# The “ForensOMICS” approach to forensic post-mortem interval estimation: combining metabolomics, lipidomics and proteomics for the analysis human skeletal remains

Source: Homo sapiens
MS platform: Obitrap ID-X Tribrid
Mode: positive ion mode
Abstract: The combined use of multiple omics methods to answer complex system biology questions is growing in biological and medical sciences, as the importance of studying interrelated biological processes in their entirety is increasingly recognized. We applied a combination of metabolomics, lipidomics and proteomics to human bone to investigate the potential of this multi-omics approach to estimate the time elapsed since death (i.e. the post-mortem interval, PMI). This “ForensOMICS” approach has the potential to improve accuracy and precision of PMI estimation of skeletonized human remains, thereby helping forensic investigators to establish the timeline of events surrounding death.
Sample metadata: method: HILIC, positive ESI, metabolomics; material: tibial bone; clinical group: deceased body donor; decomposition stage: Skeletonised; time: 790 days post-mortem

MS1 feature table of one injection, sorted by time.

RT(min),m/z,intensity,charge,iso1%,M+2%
2.23,270.315,7.7e4,-,-,-
2.23,472.275,7.0e4,-,-,-
2.23,372.224,6.8e4,-,-,-
2.23,314.217,6.0e4,-,-,-
2.23,581.701,6.0e4,-,-,-
2.23,312.362,5.1e4,-,-,-
2.24,621.426,8.2e4,-,-,-
2.25,643.113,3.2e5,-,-,-
2.25,494.811,3.0e5,-,-,-
2.25,732.508,2.9e5,2,61,-
2.25,588.406,2.0e5,-,-,-
2.25,674.466,1.4e5,2,55,-
2.25,217.106,1.4e5,-,-,-
2.25,471.794,1.4e5,-,-,-
2.25,788.608,1.3e5,-,-,-
2.25,721.505,1.3e5,-,-,-
2.25,873.592,1.3e5,2,65,-
2.25,493.984,1.2e5,-,-,-
2.25,358.243,1.1e5,-,-,-
2.25,419.315,1.0e5,-,-,-
2.25,588.740,9.3e4,-,-,-
2.25,469.360,9.3e4,-,-,-
2.25,656.529,9.2e4,-,-,-
2.25,453.783,8.7e4,-,-,-
2.25,696.436,8.7e4,-,-,-
2.25,603.415,8.4e4,-,-,-
2.25,663.452,7.9e4,-,-,-
2.26,257.099,3.0e5,-,-,-
2.26,754.521,1.9e5,2,99,-
2.26,348.253,8.0e4,-,-,-
2.26,296.123,7.0e4,-,-,-
2.27,245.135,1.5e5,-,-,-
2.27,201.109,1.4e5,-,-,-
2.27,270.144,1.2e5,-,-,-
2.27,151.042,1.0e5,-,-,-
2.27,286.310,9.5e4,-,-,-
2.27,402.269,7.9e4,-,-,-
2.27,186.112,7.4e4,-,-,-
2.27,833.637,7.1e4,-,-,-
2.27,696.981,7.1e4,-,-,-
2.27,184.133,5.4e4,-,-,-
2.28,197.080,5.4e4,-,-,-
2.29,267.179,1.3e5,-,-,-
2.29,718.493,9.2e4,-,-,-
2.30,185.091,1.5e5,-,-,-
2.30,603.081,8.3e4,-,-,-
2.30,201.086,5.7e4,-,-,-
2.31,955.151,3.1e5,-,-,-
2.31,572.430,2.7e5,-,-,-
2.31,228.268,2.7e5,-,-,-
2.31,523.000,2.3e5,-,-,-
2.31,798.547,2.2e5,2,67,-
2.31,816.639,2.2e5,-,-,-
2.31,776.534,1.9e5,2,71,-
2.31,242.283,1.7e5,-,-,-
2.31,876.659,1.5e5,-,-,-
2.31,740.506,1.5e5,2,74,-
2.31,753.971,1.5e5,-,-,-
2.31,731.456,1.5e5,1,31,-
2.31,229.104,1.3e5,-,-,-
2.31,905.694,1.3e5,-,-,-
2.31,638.971,1.3e5,-,-,-
2.31,719.498,1.3e5,-,-,-
2.31,288.154,1.3e5,1,28,-
2.31,594.946,1.2e5,-,-,-
2.31,800.557,1.2e5,-,-,-
2.31,762.519,1.2e5,2,114,-
2.31,744.581,1.2e5,-,-,-
2.31,310.136,1.2e5,-,-,-
2.31,467.300,1.1e5,-,-,-
2.31,511.326,1.0e5,-,-,-
2.31,134.063,1.0e5,-,-,-
2.31,617.756,9.8e4,-,-,-
2.31,538.343,9.8e4,-,-,-
2.31,468.389,8.9e4,-,-,-
2.31,536.402,8.7e4,-,-,-
2.31,612.502,8.6e4,-,-,-
2.31,718.994,8.2e4,-,-,-
2.31,729.589,7.8e4,-,-,-
2.31,644.407,7.2e4,-,-,-
2.31,519.040,7.0e4,-,-,-
2.31,740.462,6.2e4,-,-,-
2.31,464.430,6.2e4,-,-,-
2.31,754.472,6.2e4,-,-,-
2.31,446.295,6.1e4,-,-,-
2.31,227.102,5.2e4,-,-,-
2.32,215.102,1.8e5,-,-,-
2.32,553.051,1.4e5,3,86,-
2.32,672.464,1.3e5,-,-,-
2.32,229.190,1.1e5,-,-,-
2.32,820.560,8.7e4,2,150,-
2.32,297.166,8.4e4,-,-,-
2.32,183.112,8.3e4,-,-,-
2.32,333.212,8.1e4,-,-,-
2.32,237.084,8.1e4,-,-,-
2.32,568.061,6.9e4,-,-,-
2.32,144.101,6.9e4,-,-,-
2.32,602.942,6.9e4,-,-,-
2.34,784.532,6.9e4,-,-,-
2.34,632.432,6.4e4,-,-,-
2.34,400.378,6.2e4,-,-,-
2.35,999.177,1.2e5,-,-,-
2.35,219.174,8.4e4,-,-,-
2.35,220.205,5.3e4,-,-,-
2.36,686.804,3.1e5,-,-,-
2.36,244.205,1.5e5,-,-,-
2.36,567.727,9.5e4,-,-,-
2.36,258.144,8.1e4,-,-,-
2.36,128.070,7.3e4,-,-,-
2.36,255.133,7.2e4,-,-,-
2.37,582.737,7.8e4,-,-,-
2.37,273.130,6.6e4,-,-,-
2.38,173.461,2.9e5,-,-,-
2.38,158.081,6.5e4,-,-,-
2.40,564.357,3.0e5,1,27,-
2.40,129.102,2.9e5,-,-,-
2.40,904.690,2.9e5,-,-,-
2.40,513.887,2.5e5,2,37,-
2.40,274.200,2.4e5,-,-,-
2.40,860.664,2.3e5,-,-,-
2.40,553.723,2.3e5,-,-,-
2.40,901.622,2.3e5,2,76,-
2.40,772.611,2.1e5,1,49,-
2.40,756.532,2.1e5,-,-,-
2.40,559.137,2.1e5,-,-,-
2.40,682.997,1.9e5,-,-,-
2.40,608.383,1.9e5,-,-,-
2.40,725.834,1.9e5,-,-,-
2.40,844.082,1.9e5,-,-,-
2.40,728.587,1.8e5,-,-,-
2.40,660.984,1.8e5,-,-,-
2.40,251.136,1.8e5,-,-,-
2.40,705.011,1.7e5,-,-,-
2.40,273.144,1.7e5,-,-,-
2.40,643.906,1.7e5,-,-,-
2.40,538.009,1.7e5,-,-,-
2.40,731.958,1.6e5,-,-,-
2.40,256.190,1.5e5,-,-,-
2.40,788.607,1.5e5,1,54,-
2.40,832.633,1.4e5,-,-,-
2.40,687.139,1.4e5,-,-,-
2.40,621.892,1.3e5,-,-,-
2.40,295.125,1.3e5,-,-,-
2.40,552.685,1.3e5,-,-,-
2.40,479.308,1.3e5,-,-,-
2.40,582.401,1.2e5,-,-,-
2.40,508.659,1.2e5,3,62,-
2.40,526.430,1.2e5,-,-,-
2.40,569.893,1.2e5,2,100,-
2.40,296.182,1.2e5,-,-,-
2.40,949.720,1.2e5,-,-,-
2.40,494.318,1.1e5,-,-,-
2.40,568.477,1.1e5,-,-,-
2.40,559.388,1.1e5,-,-,-
2.40,708.509,1.1e5,1,44,-
2.40,580.900,1.0e5,-,-,-
2.40,877.663,9.9e4,-,-,-
2.40,596.377,9.8e4,-,-,-
2.40,480.425,9.2e4,-,-,-
2.40,670.401,9.1e4,-,-,-
2.40,332.254,8.9e4,-,-,-
2.40,626.429,8.7e4,-,-,-
2.40,521.333,8.6e4,-,-,-
2.40,577.867,8.5e4,2,86,-
2.40,496.420,8.5e4,-,-,-
2.40,597.077,8.5e4,3,67,-
2.40,797.496,8.3e4,2,79,-
2.40,558.887,8.3e4,-,-,-
2.40,213.123,8.3e4,-,-,-
2.40,779.047,8.0e4,-,-,-
2.40,614.482,7.1e4,-,-,-
2.40,537.534,7.1e4,-,-,-
2.40,305.156,6.9e4,-,-,-
2.40,239.163,6.5e4,-,-,-
2.40,401.261,6.3e4,-,-,-
2.40,573.058,6.1e4,-,-,-
2.40,372.259,6.1e4,-,-,-
2.40,892.539,6.0e4,-,-,-
2.40,848.513,5.9e4,-,-,-
2.40,804.486,5.9e4,-,-,-
2.40,464.430,5.7e4,-,-,-
2.40,713.007,5.6e4,-,-,-
2.40,553.019,5.6e4,-,-,-
2.40,587.365,5.5e4,-,-,-
2.40,452.394,5.5e4,-,-,-
2.40,453.784,5.3e4,-,-,-
2.40,611.753,5.2e4,3,166,-
2.40,543.339,5.2e4,-,-,-
2.40,284.160,4.9e4,-,-,-
2.40,297.241,4.9e4,-,-,-
2.41,229.154,2.4e5,-,-,-
2.41,570.144,1.6e5,2,79,-
2.41,769.191,1.5e5,-,-,-
2.41,170.117,1.2e5,-,-,-
2.41,349.183,5.8e4,-,-,-
2.41,582.035,5.7e4,-,-,-
2.41,169.122,5.5e4,-,-,-
2.42,211.143,6.3e4,-,-,-
2.43,581.151,1.4e5,-,-,-
2.43,581.401,1.2e5,-,-,-
2.43,123.116,7.3e4,-,-,-
2.43,563.137,6.1e4,-,-,-
2.43,696.377,5.0e4,-,-,-
2.44,729.828,2.8e5,3,111,-
2.44,768.523,1.5e5,3,138,-
2.44,783.198,1.1e5,1,50,-
2.44,656.386,1.1e5,1,31,-
2.44,783.866,1.0e5,-,-,-
2.44,591.907,7.1e4,-,-,-
2.44,210.110,6.2e4,-,-,-
2.45,744.503,1.3e5,3,120,-
2.45,340.196,1.3e5,-,-,-
2.45,592.157,1.1e5,-,-,-
2.45,127.050,9.0e4,-,-,-
2.45,759.179,8.8e4,3,80,-
2.45,603.415,8.0e4,-,-,-
2.45,602.914,5.6e4,-,-,-
2.45,364.186,5.5e4,-,-,-
2.45,574.394,5.4e4,-,-,-
2.45,797.873,5.4e4,3,144,-
2.45,574.143,5.2e4,-,-,-
2.46,603.164,8.3e4,-,-,-
2.46,584.899,7.8e4,-,-,-
2.46,443.232,7.2e4,-,-,-
2.46,308.221,5.9e4,-,-,-
2.49,585.150,5.0e4,-,-,-
2.50,209.138,2.7e5,-,-,-
2.50,231.120,8.0e4,-,-,-
2.50,555.854,6.5e4,-,-,-
2.50,773.854,6.5e4,3,116,-
2.50,523.669,5.7e4,-,-,-
2.52,503.310,5.4e4,-,-,-
2.53,186.221,1.1e5,-,-,-
2.53,525.323,9.8e4,-,-,-
2.53,238.118,6.3e4,-,-,-
2.54,238.164,3.2e5,-,-,-
2.54,326.377,2.8e5,-,-,-
2.54,624.454,2.4e5,-,-,-
2.54,727.023,2.3e5,-,-,-
2.54,992.742,2.0e5,-,-,-
2.54,438.378,1.8e5,-,-,-
2.54,549.061,1.8e5,-,-,-
2.54,528.405,1.7e5,-,-,-
2.54,188.070,1.6e5,-,-,-
2.54,508.456,1.4e5,-,-,-
2.54,243.120,1.2e5,-,-,-
2.54,570.456,1.2e5,-,-,-
2.54,540.445,1.2e5,-,-,-
2.54,221.138,1.1e5,-,-,-
2.54,424.363,1.1e5,-,-,-
2.54,367.270,1.0e5,-,-,-
2.54,512.414,1.0e5,-,-,-
2.54,423.274,9.3e4,-,-,-
2.54,547.336,8.4e4,-,-,-
2.54,609.385,8.3e4,-,-,-
2.54,624.956,7.6e4,-,-,-
2.54,668.982,7.1e4,-,-,-
2.54,646.969,6.6e4,-,-,-
2.54,259.164,6.4e4,-,-,-
2.54,281.147,6.4e4,-,-,-
2.54,597.511,5.8e4,-,-,-
2.54,102.127,5.5e4,-,-,-
2.54,757.033,5.4e4,-,-,-
2.54,932.135,5.3e4,-,-,-
2.57,312.201,2.4e5,-,-,-
2.57,288.120,1.4e5,-,-,-
2.57,572.932,5.5e4,-,-,-
2.57,443.339,5.3e4,-,-,-
2.58,356.181,1.3e5,-,-,-
2.58,253.079,8.5e4,-,-,-
2.58,395.190,7.9e4,-,-,-
2.59,304.299,2.4e5,1,28,-
2.59,279.131,1.4e5,-,-,-
2.59,309.086,1.4e5,-,-,-
2.59,267.131,1.1e5,-,-,-
2.59,443.285,9.4e4,-,-,-
2.59,137.070,6.1e4,-,-,-
2.59,302.206,6.1e4,-,-,-
2.60,371.160,3.3e5,-,-,-
2.60,333.155,3.3e5,-,-,-
2.60,269.149,3.3e5,-,-,-
2.60,373.208,3.1e5,-,-,-
2.60,180.101,3.1e5,-,-,-
2.60,356.217,3.0e5,-,-,-
2.60,966.584,3.0e5,1,56,-
2.60,429.270,2.9e5,-,-,-
2.60,402.233,2.9e5,-,-,-
2.60,952.568,2.9e5,-,-,-
2.60,331.196,2.7e5,-,-,-
2.60,341.181,2.6e5,-,-,-
2.60,172.096,2.6e5,-,-,-
2.60,245.149,2.5e5,-,-,-
2.60,241.154,2.4e5,-,-,-
2.60,456.244,2.4e5,-,-,-
2.60,836.585,2.3e5,-,-,-
2.60,270.144,2.1e5,-,-,-
2.60,407.189,2.0e5,-,-,-
2.60,580.427,2.0e5,-,-,-
2.60,342.165,2.0e5,-,-,-
2.60,391.081,1.9e5,-,-,-
2.60,344.192,1.9e5,-,-,-
2.60,430.264,1.8e5,-,-,-
2.60,186.112,1.8e5,-,-,-
2.60,182.080,1.8e5,-,-,-
2.60,433.211,1.8e5,-,-,-
2.60,367.197,1.7e5,-,-,-
2.60,429.233,1.7e5,-,-,-
2.60,352.184,1.7e5,-,-,-
2.60,116.070,1.6e5,-,-,-
2.60,441.270,1.6e5,-,-,-
2.60,399.223,1.5e5,-,-,-
2.60,358.207,1.5e5,-,-,-
2.60,386.238,1.5e5,-,-,-
2.60,196.096,1.4e5,-,-,-
2.60,357.144,1.4e5,-,-,-
2.60,329.217,1.4e5,-,-,-
2.60,369.212,1.4e5,-,-,-
2.60,330.165,1.4e5,-,-,-
2.60,474.290,1.4e5,-,-,-
2.60,293.146,1.3e5,-,-,-
2.60,247.107,1.3e5,-,-,-
2.60,490.284,1.3e5,-,-,-
2.60,326.170,1.2e5,-,-,-
2.60,266.147,1.2e5,-,-,-
2.60,488.306,1.2e5,-,-,-
2.60,616.958,1.2e5,-,-,-
2.60,452.249,1.2e5,-,-,-
2.60,288.179,1.2e5,-,-,-
2.60,314.170,1.1e5,-,-,-
2.60,132.101,1.1e5,-,-,-
2.60,271.128,1.1e5,-,-,-
2.60,596.508,1.1e5,-,-,-
2.60,518.316,1.1e5,-,-,-
2.60,534.310,1.1e5,-,-,-
2.60,562.342,1.1e5,-,-,-
2.60,103.955,1.0e5,-,-,-
2.60,815.076,1.0e5,-,-,-
2.60,230.138,1.0e5,-,-,-
2.60,350.170,1.0e5,-,-,-
2.60,272.185,9.8e4,-,-,-
2.60,156.101,9.6e4,-,-,-
2.60,338.206,8.9e4,-,-,-
2.60,209.128,8.9e4,-,-,-
2.60,203.102,8.7e4,-,-,-
2.60,297.190,8.5e4,-,-,-
2.60,611.051,7.8e4,-,-,-
2.60,142.086,7.3e4,-,-,-
2.60,378.200,7.3e4,-,-,-
2.60,273.180,6.9e4,-,-,-
2.60,154.086,6.9e4,-,-,-
2.61,146.980,3.3e5,-,-,-
2.61,227.102,3.3e5,-,-,-
2.61,312.191,3.1e5,-,-,-
2.61,500.307,2.6e5,-,-,-
2.61,128.070,2.5e5,-,-,-
2.61,355.197,2.5e5,-,-,-
2.61,199.107,2.3e5,-,-,-
2.61,315.202,2.1e5,-,-,-
2.61,312.154,1.9e5,-,-,-
2.61,244.128,1.6e5,-,-,-
2.61,229.154,1.5e5,-,-,-
2.61,211.107,1.4e5,-,-,-
2.61,341.217,1.4e5,-,-,-
2.61,282.144,1.4e5,-,-,-
2.61,123.044,1.4e5,-,-,-
2.61,169.097,1.3e5,-,-,-
2.61,402.357,1.3e5,-,-,-
2.61,277.117,1.3e5,-,-,-
2.61,364.185,1.2e5,-,-,-
2.61,229.117,1.2e5,-,-,-
2.61,342.202,1.2e5,-,-,-
2.61,254.113,1.2e5,-,-,-
2.61,244.165,1.1e5,-,-,-
2.61,121.966,1.1e5,-,-,-
2.61,383.228,9.5e4,-,-,-
2.61,524.707,9.4e4,-,-,-
2.61,140.070,8.2e4,-,-,-
2.61,112.075,7.6e4,-,-,-
2.61,184.096,5.3e4,-,-,-
2.61,606.367,5.1e4,-,-,-
2.62,378.165,2.8e5,-,-,-
2.62,256.128,2.6e5,-,-,-
2.62,272.257,2.1e5,-,-,-
2.62,356.315,2.0e5,-,-,-
2.62,260.123,1.5e5,-,-,-
2.62,167.081,1.3e5,-,-,-
2.62,267.170,1.1e5,-,-,-
2.62,351.200,6.0e4,-,-,-
2.62,274.164,5.4e4,-,-,-
2.63,525.286,3.1e5,-,-,-
2.63,243.133,3.0e5,-,-,-
2.63,357.347,1.8e5,-,-,-
2.63,213.123,1.7e5,-,-,-
2.63,317.258,1.7e5,-,-,-
2.63,306.242,1.7e5,-,-,-
2.63,267.094,1.5e5,-,-,-
2.63,453.209,1.5e5,-,-,-
2.63,173.462,1.5e5,-,-,-
2.63,298.175,1.4e5,-,-,-
2.63,401.238,1.4e5,-,-,-
